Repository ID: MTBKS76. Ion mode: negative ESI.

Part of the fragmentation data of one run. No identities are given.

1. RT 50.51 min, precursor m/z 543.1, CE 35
main peaks: 271.0

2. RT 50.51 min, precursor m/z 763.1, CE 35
main peaks: 271.1 382.3 490.5 541.0 542.4 543.1 550.9 693.0 694.2 701.2 714.6 716.3 717.1 739.4

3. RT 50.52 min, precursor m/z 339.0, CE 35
main peaks: 271.0 272.0 | other peaks: 293.0

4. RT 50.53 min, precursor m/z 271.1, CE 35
main peaks: 150.9 176.9 | other peaks: 107.0 152.0 165.0

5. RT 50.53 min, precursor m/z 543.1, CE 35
main peaks: 271.0

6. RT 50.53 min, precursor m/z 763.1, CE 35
main peaks: 271.0 479.1 480.3 490.2 491.0 541.0 588.5 599.5 600.4 646.8 715.1 716.3 716.9 737.1

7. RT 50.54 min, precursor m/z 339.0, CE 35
main peaks: 270.9 272.0 | other peaks: 293.0

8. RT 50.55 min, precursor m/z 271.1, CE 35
main peaks: 150.9 176.9 | other peaks: 107.0 152.0 165.0

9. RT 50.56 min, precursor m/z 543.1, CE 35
main peaks: 271.0

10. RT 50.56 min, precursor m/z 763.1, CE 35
main peaks: 271.1 489.8 490.6 542.4 581.5 693.1 694.2 702.7 715.5 716.8 718.2 722.7 735.1 744.9

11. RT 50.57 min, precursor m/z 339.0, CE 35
main peaks: 271.0 272.0 | other peaks: 293.1

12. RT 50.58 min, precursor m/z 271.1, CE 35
main peaks: 150.9 176.9 | other peaks: 107.0 152.0 164.9

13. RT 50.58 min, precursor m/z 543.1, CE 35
main peaks: 271.0

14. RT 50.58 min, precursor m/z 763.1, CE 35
main peaks: 271.0 490.3 491.2 504.9 541.1 542.7 591.0 673.4 675.0 695.8 702.5 716.0 716.8 745.2

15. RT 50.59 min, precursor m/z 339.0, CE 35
main peaks: 271.0 272.0 | other peaks: 293.0

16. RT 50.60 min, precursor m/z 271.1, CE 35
main peaks: 150.9 177.0 | other peaks: 107.0 125.0 151.9 164.9

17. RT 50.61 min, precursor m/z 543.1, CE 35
main peaks: 271.0

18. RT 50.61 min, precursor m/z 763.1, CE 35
main peaks: 271.1 273.1 466.4 489.5 490.6 525.9 599.0 705.1 708.2 715.9 716.8 717.9 727.5 752.3

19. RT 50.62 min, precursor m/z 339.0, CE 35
main peaks: 271.0 272.0 | other peaks: 293.0

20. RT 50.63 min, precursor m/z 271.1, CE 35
main peaks: 150.9 177.0 | other peaks: 107.0 152.0 165.0

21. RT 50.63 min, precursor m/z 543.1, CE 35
main peaks: 271.0

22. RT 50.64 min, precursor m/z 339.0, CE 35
main peaks: 271.0 272.0 | other peaks: 293.0

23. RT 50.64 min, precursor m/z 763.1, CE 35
main peaks: 271.1 479.3 490.1 544.3 601.0 649.3 667.2 694.7 695.8 714.5 715.6 717.0 745.9 746.6

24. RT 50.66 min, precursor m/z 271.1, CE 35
main peaks: 150.9 176.9 | other peaks: 107.0 151.9 165.0

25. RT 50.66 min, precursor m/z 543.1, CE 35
main peaks: 271.0

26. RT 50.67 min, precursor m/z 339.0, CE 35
main peaks: 271.0 272.0

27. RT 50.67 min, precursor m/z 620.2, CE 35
main peaks: 207.0 271.0 304.0 347.4 348.0 | other peaks: 573.1

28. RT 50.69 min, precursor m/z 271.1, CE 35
main peaks: 150.9 177.0 | other peaks: 106.9 152.0 164.9

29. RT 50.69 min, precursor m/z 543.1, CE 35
main peaks: 271.0

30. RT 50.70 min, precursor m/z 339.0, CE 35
main peaks: 271.0 272.0

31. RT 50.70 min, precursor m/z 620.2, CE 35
main peaks: 207.0 271.0 304.0 347.9 | other peaks: 347.3 551.6 573.3 574.8

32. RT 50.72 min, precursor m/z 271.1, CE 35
main peaks: 150.9 176.9 | other peaks: 107.0 152.0 164.9

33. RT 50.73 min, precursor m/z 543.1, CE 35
main peaks: 271.0

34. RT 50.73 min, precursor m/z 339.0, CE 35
main peaks: 271.0 272.0 | other peaks: 293.0

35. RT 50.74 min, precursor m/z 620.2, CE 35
main peaks: 207.1 271.1 304.0 347.9 | other peaks: 484.5 551.8 573.5 574.4 575.2

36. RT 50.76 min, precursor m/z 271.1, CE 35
main peaks: 150.9 176.9 | other peaks: 106.9 151.9 165.0

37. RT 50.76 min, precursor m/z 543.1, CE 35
main peaks: 271.0

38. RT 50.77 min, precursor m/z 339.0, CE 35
main peaks: 271.1 272.0 | other peaks: 293.0

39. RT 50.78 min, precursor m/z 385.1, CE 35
main peaks: 112.9 271.0 338.9 347.9 | other peaks: 272.0 316.7 326.9 340.2 348.8

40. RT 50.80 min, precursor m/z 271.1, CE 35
main peaks: 150.9 177.0 | other peaks: 107.0 151.9 165.0

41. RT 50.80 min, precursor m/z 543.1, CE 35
main peaks: 271.0 | other peaks: 415.0 415.9 496.8 497.8

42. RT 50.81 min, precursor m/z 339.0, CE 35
main peaks: 271.0 272.0

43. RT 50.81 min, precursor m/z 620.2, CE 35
main peaks: 207.0 271.2 347.9 484.8 552.2 573.2 574.0 574.8 | other peaks: 304.2 374.9 542.8 550.8 602.2 612.1

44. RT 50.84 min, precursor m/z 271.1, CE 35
main peaks: 150.9 176.9 | other peaks: 107.0 151.9 164.9

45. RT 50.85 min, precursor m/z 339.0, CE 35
main peaks: 271.0 272.1 | other peaks: 280.8 292.9

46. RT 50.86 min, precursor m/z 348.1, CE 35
main peaks: 207.0 208.0 290.8 304.0 305.0 | other peaks: 291.9 292.8

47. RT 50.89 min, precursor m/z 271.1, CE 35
main peaks: 150.9 176.9 | other peaks: 107.0 151.8 164.9

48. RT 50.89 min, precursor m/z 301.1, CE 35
main peaks: 151.0 177.0 286.1 | other peaks: 107.0 123.0 149.0 152.0 164.9 257.1 258.1 270.2 283.2

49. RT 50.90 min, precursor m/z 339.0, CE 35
main peaks: 271.0 272.1 | other peaks: 280.9

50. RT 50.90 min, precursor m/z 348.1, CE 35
main peaks: 207.0 208.0 290.8 304.0 305.0

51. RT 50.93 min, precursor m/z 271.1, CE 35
main peaks: 150.9 177.0 | other peaks: 106.9 152.0 165.0

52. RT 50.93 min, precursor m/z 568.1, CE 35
main peaks: 206.9 304.0 347.8 | other peaks: 218.9 348.8 432.9 498.8 499.7 500.6 511.0 521.9 522.8

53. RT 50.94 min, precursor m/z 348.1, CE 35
main peaks: 207.0 208.0 290.8 304.0 305.0

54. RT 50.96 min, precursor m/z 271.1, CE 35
main peaks: 151.0 177.0 | other peaks: 119.1 151.9 164.9

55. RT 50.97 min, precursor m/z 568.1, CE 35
main peaks: 207.0 304.1 347.8 | other peaks: 218.9 348.7 432.7 521.8 545.2 551.0

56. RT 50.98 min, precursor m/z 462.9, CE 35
main peaks: 403.9 404.8 405.8 | other peaks: 160.9 218.9 220.9 402.9 415.8

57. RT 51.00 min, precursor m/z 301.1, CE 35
main peaks: 150.9 176.9 286.1 | other peaks: 106.9 149.0 151.9 165.0 178.0 242.1 257.0

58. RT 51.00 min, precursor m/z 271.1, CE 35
main peaks: 151.0 177.0 | other peaks: 106.8 118.9 125.0 152.1 165.0

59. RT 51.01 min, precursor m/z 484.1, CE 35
main peaks: 309.0 310.0 415.9 416.9 437.9 440.0 441.0 | other peaks: 219.0 311.1 406.0 408.0 438.9

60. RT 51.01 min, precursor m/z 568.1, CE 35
main peaks: 207.0 304.1 347.8 | other peaks: 218.9 484.7 500.8 521.8 549.7
